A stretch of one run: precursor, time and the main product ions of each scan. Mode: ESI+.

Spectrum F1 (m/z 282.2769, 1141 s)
282.275,100
109.099,93
97.097,49
95.080,39
107.087,31
235.898,22
121.092,22
104.044,20
98.069,18
96.079,17
100.070,17
125.088,17
236.161,17
118.060,16
105.083,14
91.044,13
117.124,12
111.096,10

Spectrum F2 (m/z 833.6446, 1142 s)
575.495,100
833.642,47
550.475,39
650.619,37
566.497,32
256.020,30
818.494,30
509.128,30
561.233,30
651.569,30
431.894,28
526.304,27
774.560,27
824.522,27
86.095,27
415.190,27
606.314,26
267.989,25

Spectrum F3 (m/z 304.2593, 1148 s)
105.074,100
117.062,56
111.112,55
93.069,52
167.020,52
269.239,51
268.078,47
104.052,45
263.213,43
288.231,42
149.093,39
279.008,10

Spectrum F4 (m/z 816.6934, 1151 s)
816.687,100
784.571,61
468.259,56
325.061,54
759.577,49
642.261,48
526.956,47
658.248,44
752.339,41
541.029,40
348.981,39
787.552,38
808.537,38
262.068,36
642.111,36
308.973,35
557.673,35
711.545,35

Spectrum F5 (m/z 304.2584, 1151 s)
93.065,100
119.082,95
263.079,91
289.127,77
106.065,74
95.039,56
161.121,42

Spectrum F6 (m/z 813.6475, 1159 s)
813.646,100
124.994,50
758.547,49
184.076,37
629.532,24
628.532,15
684.138,15
755.520,15
808.609,14
86.089,13
123.101,12
102.090,11
186.087,10
729.460,10
377.399,10
397.349,9
503.294,9
798.701,9

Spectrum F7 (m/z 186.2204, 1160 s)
130.156,100
186.219,49
47.586,5

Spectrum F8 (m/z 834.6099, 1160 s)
651.568,100
652.576,93
654.599,46
422.240,29
777.564,28
653.528,26
653.707,25
104.128,23
295.294,23
630.562,23
809.549,21
391.360,21
558.402,20
537.523,20
283.989,19
582.378,18
655.593,18
817.593,18

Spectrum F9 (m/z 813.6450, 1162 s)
813.645,100
184.065,25
104.098,23
124.998,23
758.584,17
628.549,9
755.475,8
535.166,8
98.978,7
671.904,7
185.067,7
434.970,7
447.252,7
759.543,6
786.578,6
274.198,6
355.325,6
452.340,6

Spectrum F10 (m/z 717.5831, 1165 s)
717.578,100
125.003,15
184.077,14
574.494,10
104.100,7
715.528,6
715.405,4
573.495,3
112.073,3
143.021,3
703.507,3
369.250,3
503.306,3
575.494,3
714.599,3
674.265,2
641.739,2
714.277,2

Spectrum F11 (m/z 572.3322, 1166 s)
572.335,100
124.996,23
104.101,14
286.089,10
417.214,10
184.070,9
98.984,8
415.210,8
381.887,7
509.419,7
297.070,6
372.209,6
554.442,6
418.398,6
295.264,5
570.307,5
105.103,5
441.346,5

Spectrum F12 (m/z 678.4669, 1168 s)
678.466,100
676.454,14
124.997,10
643.422,3
98.976,2
628.856,2
303.082,2
237.851,2
630.426,2
491.944,2
496.381,2
359.085,2
626.444,1
635.141,1
672.310,1
675.415,1
397.465,1
437.242,1

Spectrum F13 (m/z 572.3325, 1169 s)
572.328,100
124.996,19
104.107,11
371.213,11
98.981,10
283.214,8
267.128,7
434.802,6
313.312,6
364.843,6
397.310,6
569.334,6
553.040,5
184.067,5
415.203,5
435.294,5
570.495,5
387.290,5

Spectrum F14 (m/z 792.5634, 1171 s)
651.527,100
652.543,64
653.539,25
184.076,9
652.753,6
341.276,5
737.509,5
125.000,5
341.423,5
422.120,4
652.076,4
753.746,4
95.078,4
784.577,4

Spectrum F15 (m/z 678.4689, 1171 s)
678.462,100
676.446,19
184.075,6
125.003,5
391.651,3
104.105,3
175.112,3
166.065,3
675.528,3
384.181,3
408.322,2
321.226,2
563.924,2
615.560,2
676.674,2
326.142,2
404.832,2
543.252,2

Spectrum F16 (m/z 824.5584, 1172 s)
824.555,100
104.101,44
766.497,29
584.530,26
457.351,25
765.511,25
809.675,20
549.488,19
769.532,19
772.476,19
146.993,18
786.575,18
328.140,18
501.243,18
595.289,18
669.020,18
495.394,17
295.984,16

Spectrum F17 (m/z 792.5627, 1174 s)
792.569,100
652.539,95
651.537,86
653.532,28
184.072,11
265.184,8
313.971,8
266.158,7
109.093,6
782.535,6
385.301,6
368.326,5
508.269,5
652.069,5
778.985,5
141.909,5
354.275,5
464.306,5

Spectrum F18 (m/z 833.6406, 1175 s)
650.578,100
522.258,78
651.612,64
333.016,61
350.200,60
799.506,59
282.010,57
109.121,55
652.496,55
502.343,49
801.468,49
507.476,44
789.466,44
575.279,43
524.222,41
534.578,40
650.719,40
283.982,39

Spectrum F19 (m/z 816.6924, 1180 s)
816.697,100
534.506,47
786.592,35
808.574,33
276.296,28
94.069,26
774.368,24
787.647,24
184.061,23
279.954,22
646.095,21
799.539,21
651.523,20
798.466,19
575.286,19
632.525,19
809.597,19
490.218,18

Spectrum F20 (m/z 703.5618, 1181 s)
703.562,100
701.527,49
125.003,49
104.110,18
683.531,13
184.074,13
526.334,12
315.099,10
309.285,10
344.981,9
668.448,9
329.163,9
561.495,9
605.383,9
619.341,9
307.022,9
219.064,9
503.365,9

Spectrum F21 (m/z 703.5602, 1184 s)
701.531,100
703.564,72
124.991,16
503.315,13
700.451,13
339.281,9
104.117,8
126.940,8
185.139,8
415.133,8
641.354,7
381.995,7
310.109,7
184.069,7
700.699,7
701.723,7
285.072,6
440.314,6

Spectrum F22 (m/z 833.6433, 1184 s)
575.502,100
651.571,96
124.998,87
576.488,78
775.567,72
776.710,70
650.562,63
787.637,55
509.187,53
652.512,52
799.516,50
98.974,43
644.347,40
633.086,39
778.367,39
800.367,38
262.928,37
423.318,37

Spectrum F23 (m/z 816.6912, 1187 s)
816.692,100
104.099,37
162.946,33
785.630,33
385.296,32
334.251,31
791.528,28
358.982,26
777.046,26
502.298,26
809.586,26
185.117,25
345.095,25
310.006,24
503.320,24
800.574,24
485.255,23
747.158,23

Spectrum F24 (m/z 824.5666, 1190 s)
766.506,100
809.505,49
682.199,47
304.973,42
259.980,41
642.481,41
592.962,38
104.104,37
767.567,36
319.267,34
529.409,33
327.245,32
516.226,31
550.495,31
643.481,27
719.511,27
565.238,26
283.269,25

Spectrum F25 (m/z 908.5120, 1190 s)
305.976,100
283.991,88
610.594,67
876.536,60
280.264,55
766.614,53
629.602,52
697.461,49
262.237,44
278.279,43
502.317,43
639.384,42
864.447,42
284.990,40
628.593,39
809.611,39
894.412,38
307.978,37

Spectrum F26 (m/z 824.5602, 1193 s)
824.569,100
506.349,76
549.487,52
808.603,43
809.567,39
502.350,36
528.393,34
745.885,33
104.104,33
283.992,33
735.917,32
785.767,29
767.489,27
184.071,26
649.522,25
744.327,24
604.235,23
773.369,23

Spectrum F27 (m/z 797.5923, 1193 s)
797.600,100
786.587,64
787.586,53
124.996,46
470.161,42
386.289,37
104.097,35
749.489,35
163.069,33
750.492,33
740.531,32
787.842,30
607.362,29
184.068,28
496.217,27
341.132,26
703.528,26
793.133,26

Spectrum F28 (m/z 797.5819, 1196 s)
797.593,100
786.589,58
787.600,44
283.267,33
95.098,30
626.557,29
611.975,27
788.605,24
439.119,21
86.089,19
522.442,19
557.247,19
741.524,19
594.366,19
286.985,16
366.116,16
780.394,16
676.288,15

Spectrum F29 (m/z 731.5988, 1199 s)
731.597,100
589.508,27
590.511,22
729.570,20
592.568,15
591.563,14
547.321,12
717.585,9
416.273,9
392.288,9
308.274,8
578.501,8
672.130,8
95.082,8
620.256,8
713.366,7
593.849,7
594.306,7

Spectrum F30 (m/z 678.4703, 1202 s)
678.465,100
676.449,20
184.068,5
125.002,4
104.103,3
615.516,2
600.457,2
268.124,2
129.102,2
279.099,2
262.270,2
659.401,2
675.530,2
637.313,2
442.865,2
584.347,2
547.350,2
341.295,2

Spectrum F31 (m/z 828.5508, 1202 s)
828.556,100
787.611,38
770.472,35
647.506,28
646.487,26
679.939,25
623.647,23
387.990,23
487.236,23
786.596,22
332.929,21
619.338,21
774.556,21
698.857,20
415.184,19
444.241,19
535.277,18
552.322,18

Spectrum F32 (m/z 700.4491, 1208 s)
700.444,100
124.994,11
184.074,10
106.064,4
536.421,4
601.462,4
469.314,4
105.055,3
566.138,3
682.539,3
581.256,3
639.285,3
265.176,3
641.383,3
364.274,2
503.311,2
464.046,2
656.269,2

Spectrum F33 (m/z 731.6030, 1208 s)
731.593,100
728.570,21
589.515,20
590.533,18
729.562,13
591.567,11
124.995,11
184.076,10
104.105,10
717.488,9
713.558,7
306.274,6
431.247,6
350.265,6
592.574,6
105.083,5
341.298,5
714.590,5

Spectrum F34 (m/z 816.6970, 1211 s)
806.564,100
808.592,88
807.559,85
809.575,46
811.655,42
86.102,31
284.006,31
784.559,31
489.230,29
506.348,29
312.236,28
755.005,28
623.491,27
700.437,27
730.480,27
98.982,26
272.969,26
652.517,26

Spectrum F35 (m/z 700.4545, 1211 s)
700.450,100
184.072,9
124.997,9
104.114,4
339.294,4
553.914,4
698.404,4
642.377,4
478.364,4
105.062,3
559.539,3
412.121,3
98.976,3
519.391,3
421.959,3
686.535,3
501.362,3
697.587,3

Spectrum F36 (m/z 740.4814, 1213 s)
740.485,100
681.405,9
599.496,8
683.498,5
600.510,4
124.995,4
738.490,4
682.431,4
679.371,2
731.476,2
601.492,2
362.257,2
104.097,2
598.509,2
737.955,2
603.214,2
482.268,2
311.312,2

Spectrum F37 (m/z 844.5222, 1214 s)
844.510,100
787.602,93
786.454,65
787.456,34
788.613,29
378.782,28
162.951,19
785.416,17
141.074,17
49.027,16
400.147,16
789.615,16
526.376,16
218.767,15
788.410,15
800.574,15
786.615,14
283.995,14

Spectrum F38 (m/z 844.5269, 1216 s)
787.593,100
786.589,28
788.622,22
786.460,18
789.596,11
785.622,9
474.193,8
119.077,7
785.448,7
759.614,7
283.999,7
563.534,7
307.208,5
402.129,5
497.108,5
789.108,5
791.861,4
511.318,4

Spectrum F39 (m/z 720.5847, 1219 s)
720.578,100
718.515,73
717.581,23
184.072,15
663.361,8
125.001,7
95.079,6
664.370,5
98.984,4
539.375,4
718.795,3
125.995,3
104.112,3

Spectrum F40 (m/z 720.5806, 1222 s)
720.579,100
718.509,73
125.000,17
184.074,8
717.575,8
104.112,3
718.006,3
539.379,3

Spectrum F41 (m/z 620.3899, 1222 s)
620.394,100
124.995,17
104.101,4
561.268,3
574.277,3
573.051,3
618.412,3
184.087,3
126.046,3
285.086,2
420.950,2
421.285,2
526.308,2
326.881,2
511.542,2
325.232,2
603.422,2
365.126,2

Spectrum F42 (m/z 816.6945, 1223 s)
806.554,100
807.566,76
808.563,43
109.095,36
809.603,31
103.082,24
645.486,24
769.444,24
496.355,19
762.937,19
104.105,18
283.986,18
765.436,18
811.649,17
623.480,17
285.991,16
562.254,16
677.570,16

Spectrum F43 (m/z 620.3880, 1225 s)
620.391,100
104.102,9
124.997,6
618.308,5
184.088,5
469.340,3
503.293,3
577.856,3
532.541,3
423.322,3
596.466,3
382.137,3
333.151,2
178.106,2
437.267,2
559.433,2
283.267,2
379.296,2

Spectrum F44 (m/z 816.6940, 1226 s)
806.543,100
786.598,64
809.567,63
808.567,55
782.361,51
645.475,41
623.510,37
811.636,34
504.100,32
798.665,32
166.190,31
119.077,30
124.994,30
284.011,30
529.434,29
730.643,29
184.074,28
770.467,28

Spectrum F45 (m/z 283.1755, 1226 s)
257.085,100
172.865,70
118.059,57
194.088,43
91.044,42
117.048,42
142.152,42
269.047,36
119.069,30
124.998,27
67.015,14

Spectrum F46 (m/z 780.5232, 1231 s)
780.520,100
125.002,15
309.282,5
379.792,4
98.980,4
642.585,4
361.271,4
749.370,4
651.397,4
276.981,3
721.446,3
362.266,3
776.964,3
673.303,3
496.318,3
641.583,3
465.320,3
475.371,3

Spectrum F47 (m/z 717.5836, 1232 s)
717.577,100
715.566,59
125.000,30
184.073,29
573.478,18
283.271,12
98.990,10
715.922,9
104.108,8
267.019,8
619.391,8
537.325,7
561.123,7
671.456,7
478.317,7
407.673,6
503.311,6
524.457,6

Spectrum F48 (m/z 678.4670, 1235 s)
678.465,100
676.447,12
459.186,4
661.411,4
659.419,4
329.178,4
613.865,3
101.051,3
125.044,3
269.148,3
317.024,3
331.320,3
614.370,3
307.286,2
360.223,2
618.438,2
412.194,2
639.016,2

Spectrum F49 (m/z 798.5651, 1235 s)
798.562,100
124.992,20
184.071,17
741.455,15
468.237,11
121.104,11
782.529,10
104.105,10
598.741,9
739.565,9
733.388,8
185.070,8
765.411,8
716.907,8
742.455,8
545.258,7
727.047,7
679.574,7

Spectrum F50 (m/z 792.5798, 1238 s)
792.587,100
652.530,22
91.051,13
98.982,9
459.857,7
94.942,6
737.454,6
323.070,5
86.092,5
120.958,5
184.095,5
468.952,5
530.308,5
628.907,4
754.357,4
666.246,4
682.374,4
515.171,4

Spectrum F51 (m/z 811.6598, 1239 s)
811.655,100
184.076,41
627.534,41
124.998,33
628.538,19
104.106,16
341.309,8
98.984,6
753.528,6
795.661,5
755.493,5
793.665,4
627.359,4
808.549,4
768.224,4
95.087,4
185.069,4
809.789,4

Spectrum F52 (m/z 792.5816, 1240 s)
792.584,100
652.542,16
98.980,9
125.005,9
651.532,8
780.539,7
653.646,7
737.480,7
421.268,6
735.377,6
184.131,6
734.479,6
415.088,6
185.093,5
663.354,5
95.085,5
464.286,5
638.721,5

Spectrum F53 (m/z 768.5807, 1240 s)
768.579,100
766.560,28
629.541,15
709.501,10
627.541,10
625.522,5
624.507,5
711.509,4
710.515,4
766.804,4
628.533,3
352.033,2
707.478,2
630.569,2
104.123,2
108.088,2
431.322,2
367.305,2

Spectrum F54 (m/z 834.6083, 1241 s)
834.598,100
654.598,45
651.560,32
109.096,29
576.490,22
652.586,20
777.554,20
779.572,20
775.597,17
146.982,17
776.580,17
778.521,16
818.675,15
264.143,14
803.505,14
561.395,14
560.752,14
649.352,13

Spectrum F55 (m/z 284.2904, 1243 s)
284.291,100
109.094,2
91.050,1
265.283,1
125.011,1
124.117,1
255.056,1
97.060,1
117.048,1
163.944,1
99.001,1
116.102,1
117.104,1
111.069,1
259.076,1
245.105,1
257.083,1
102.090,1

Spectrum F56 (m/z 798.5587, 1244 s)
798.568,100
124.995,25
104.104,22
185.082,17
127.006,15
465.104,14
118.067,13
442.316,13
98.986,13
592.360,13
320.084,12
691.284,12
146.977,11
487.326,11
516.413,11
619.402,11
743.177,11
184.077,10

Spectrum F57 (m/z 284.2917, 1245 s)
284.293,100
154.035,1
118.059,1
139.009,1
262.200,1
100.069,1
116.051,1
135.114,1
282.770,1
107.077,1
95.086,1
102.082,1

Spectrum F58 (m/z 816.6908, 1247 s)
816.695,100
808.573,41
125.000,38
809.574,22
806.621,17
358.241,16
326.042,16
265.246,14
313.271,14
332.249,13
370.330,13
595.473,13
262.136,12
633.524,12
505.385,11
631.541,11
801.586,11
632.497,10

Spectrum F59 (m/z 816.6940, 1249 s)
816.687,100
184.075,38
808.556,33
104.098,28
806.565,27
124.992,20
534.511,19
334.013,16
809.598,16
576.393,14
415.217,14
808.783,14
801.581,13
95.078,13
411.926,13
625.532,12
799.368,12
439.164,12

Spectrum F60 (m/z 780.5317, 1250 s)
780.527,100
124.998,10
361.258,5
722.472,5
721.477,5
104.096,5
284.093,5
244.971,5
394.042,5
524.287,4
600.502,4
184.073,4
184.133,4
361.040,4
575.526,4
403.142,4
174.034,4
627.530,4

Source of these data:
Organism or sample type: Homo sapiens
Mass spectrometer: micrOTOF-Q II
Sample: method: reverse phase C18, ESI positive, micrOTOF-Q II; clinical group: COVID-19 (SARS-CoV-2), hospitalized; material: blood; extract: acetonitrile-methanol (1:1)
Study: Randomized clinical trial for the treatment of moderate to severe cases of the disease caused by the new coronavirus-2019 with chloroquine and placebo versus chloroquine and colchicine
